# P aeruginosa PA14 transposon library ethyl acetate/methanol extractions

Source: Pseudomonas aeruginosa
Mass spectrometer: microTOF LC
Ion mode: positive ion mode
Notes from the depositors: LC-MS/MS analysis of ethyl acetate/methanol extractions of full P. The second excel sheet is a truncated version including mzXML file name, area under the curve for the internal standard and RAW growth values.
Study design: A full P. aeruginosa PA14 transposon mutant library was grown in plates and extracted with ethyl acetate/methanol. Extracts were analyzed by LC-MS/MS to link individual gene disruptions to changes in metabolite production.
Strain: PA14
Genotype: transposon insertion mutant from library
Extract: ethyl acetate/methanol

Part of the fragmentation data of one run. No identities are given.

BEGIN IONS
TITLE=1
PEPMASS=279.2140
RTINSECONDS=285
119.083 5
133.098 8
141.022 7
141.098 7
149.136 6
163.115 23
164.137 8
175.065 12
177.128 7
186.142 5
203.133 6
205.053 6
217.081 8
219.059 7
219.176 100
220.183 26
277.149 5
END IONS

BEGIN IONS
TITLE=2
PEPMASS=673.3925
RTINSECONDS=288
85.031 13
147.065 10
180.071 12
205.053 10
211.129 18
219.171 12
229.065 11
229.143 20
239.109 11
253.077 12
263.039 11
293.190 16
315.109 36
316.113 12
330.203 11
331.142 10
333.121 21
334.129 11
357.183 25
367.085 10
374.141 12
381.263 100
382.264 44
475.208 12
503.249 64
527.330 25
528.315 13
623.358 12
END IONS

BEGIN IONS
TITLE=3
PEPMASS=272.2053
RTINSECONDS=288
120.052 16
133.054 13
146.065 20
147.073 14
159.071 39
160.071 25
168.085 15
169.087 14
172.072 50
173.087 17
174.087 30
175.063 39
184.074 66
185.083 53
186.055 46
187.118 12
188.073 14
189.081 15
198.090 9
206.956 16
218.110 9
228.131 12
242.135 15
257.006 11
270.189 100
END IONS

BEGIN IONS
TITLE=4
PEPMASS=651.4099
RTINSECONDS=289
73.034 4
81.070 5
85.031 6
94.076 4
111.048 5
111.118 10
112.050 4
129.059 5
135.118 25
136.123 7
153.062 6
153.129 100
154.133 12
155.135 8
171.140 62
174.933 4
189.147 12
192.147 5
237.103 4
239.090 7
240.096 4
274.185 4
275.107 6
276.120 5
293.123 14
341.274 4
349.221 4
390.189 4
END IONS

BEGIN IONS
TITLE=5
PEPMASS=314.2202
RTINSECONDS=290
130.070 7
144.043 7
146.059 25
148.072 9
158.063 36
159.068 100
160.070 14
162.055 22
172.077 62
174.054 23
175.061 65
176.070 22
177.038 10
183.075 15
184.076 40
185.081 26
186.083 18
188.067 16
189.080 8
198.093 46
200.075 13
201.108 11
202.089 8
210.094 7
228.111 8
296.196 19
297.201 8
312.228 29
END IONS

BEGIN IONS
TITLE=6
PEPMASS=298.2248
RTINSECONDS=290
104.051 5
130.068 7
146.062 10
147.073 5
158.059 8
159.069 100
160.071 25
168.086 5
172.076 95
173.087 13
175.062 5
176.073 11
183.070 8
184.075 32
185.082 27
186.089 11
192.173 5
196.081 8
198.093 21
199.101 5
209.089 5
210.089 8
211.101 24
224.095 5
244.990 5
276.894 6
280.010 6
296.207 44
END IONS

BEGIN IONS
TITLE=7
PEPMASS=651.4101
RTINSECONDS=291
85.036 7
97.064 5
107.090 5
111.118 5
131.069 4
135.119 21
153.054 6
153.128 100
154.132 11
171.068 5
171.138 83
172.141 11
189.146 13
239.093 12
257.100 10
275.115 8
END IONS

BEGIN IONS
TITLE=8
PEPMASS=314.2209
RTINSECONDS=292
146.060 18
158.059 29
159.069 100
160.079 19
162.053 30
168.080 12
172.076 64
173.085 15
174.058 38
175.063 78
176.069 17
183.072 19
184.074 73
185.084 17
186.083 49
188.076 25
189.073 13
198.089 97
199.092 12
200.103 26
202.085 17
216.105 12
226.125 11
240.138 18
257.169 12
263.111 15
296.199 14
312.227 38
END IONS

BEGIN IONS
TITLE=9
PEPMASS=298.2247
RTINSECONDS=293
145.052 17
146.054 6
156.072 6
158.077 5
159.068 100
160.074 24
168.079 10
172.077 81
173.082 38
174.057 6
177.057 5
183.076 14
184.076 96
184.180 6
185.083 28
186.089 15
188.074 5
196.081 10
197.090 5
198.089 21
199.091 6
200.100 14
202.124 7
210.091 14
211.105 9
212.115 6
242.164 6
296.206 24
END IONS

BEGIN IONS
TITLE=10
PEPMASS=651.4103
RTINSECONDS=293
85.027 6
95.086 7
109.103 4
111.049 6
135.118 26
153.129 88
171.069 12
171.138 100
172.146 11
189.147 11
239.090 11
257.102 5
275.113 7
293.125 6
END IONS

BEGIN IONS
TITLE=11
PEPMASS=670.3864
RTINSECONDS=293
87.047 9
129.058 8
153.127 16
166.999 13
169.043 13
171.001 9
171.066 20
171.138 13
185.014 18
189.154 11
195.060 8
245.029 13
263.048 15
295.155 14
306.089 9
315.103 100
317.124 8
319.120 9
333.122 8
381.259 98
382.267 13
409.175 25
481.019 9
503.242 11
504.247 8
527.320 46
528.360 8
537.224 19
END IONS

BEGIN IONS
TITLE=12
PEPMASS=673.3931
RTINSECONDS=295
169.053 6
171.068 11
171.135 5
184.052 5
201.011 5
203.026 9
211.135 14
215.010 5
227.097 6
263.043 20
287.108 5
315.108 58
316.110 9
317.124 6
333.107 18
349.149 5
357.180 12
367.084 6
373.160 10
381.260 100
382.259 20
415.236 5
495.214 6
503.247 43
504.250 12
527.318 38
528.326 8
537.221 7
END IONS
